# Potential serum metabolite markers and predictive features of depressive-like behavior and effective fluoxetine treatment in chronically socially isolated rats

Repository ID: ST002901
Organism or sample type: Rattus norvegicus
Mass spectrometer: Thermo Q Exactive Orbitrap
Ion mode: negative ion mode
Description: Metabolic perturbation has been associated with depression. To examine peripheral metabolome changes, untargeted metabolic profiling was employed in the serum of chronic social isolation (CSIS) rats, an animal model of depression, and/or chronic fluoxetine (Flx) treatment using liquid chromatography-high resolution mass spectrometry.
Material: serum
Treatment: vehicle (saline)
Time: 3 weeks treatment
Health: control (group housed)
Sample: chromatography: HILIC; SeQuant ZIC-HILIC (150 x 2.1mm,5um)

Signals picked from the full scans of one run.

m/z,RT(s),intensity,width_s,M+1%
90.0284,783,1.1e6,23,-
90.0282,789,1.1e6,17,-
253.0502,803,2.1e6,13,6
580.2785,809,5.9e5,20,58
630.8028,816,1.7e6,13,62
87.0095,816,1.0e6,17,-
89.0250,819,3.3e7,27,3
91.0043,819,1.9e6,20,-
775.3618,819,7.6e5,17,84
87.0094,823,1.2e6,23,-
235.9264,826,9.6e5,13,-
132.8691,826,8.9e5,20,-
134.8663,826,7.5e5,96,-
231.9319,826,5.8e5,13,-
92.0351,836,6.9e5,20,-
89.0250,840,3.4e7,33,3
302.1010,840,4.9e6,13,9
242.0802,840,1.7e6,13,8
132.8691,856,5.7e5,126,-
87.0094,862,1.1e6,20,-
92.0351,876,7.9e5,46,-
87.0094,882,1.2e6,40,-
91.0043,892,1.8e6,26,-
89.0250,906,3.4e7,69,-
158.9795,909,9.9e5,30,12
186.1255,922,7.9e5,13,8
91.0043,949,2.3e6,60,-
160.8431,949,1.4e6,17,2
187.8618,949,5.5e5,13,-
96.9610,952,2.2e6,20,-
61.9882,952,6.6e5,139,-
92.0351,958,8.5e5,73,-
112.9870,962,2.2e6,66,-
87.0094,962,1.2e6,20,-
89.0250,965,3.5e7,13,-
91.0043,965,2.6e6,43,-
154.0633,968,4.8e7,13,7
163.0744,968,8.8e6,16,-
91.0043,968,2.8e6,26,-
309.1315,968,9.9e5,13,13
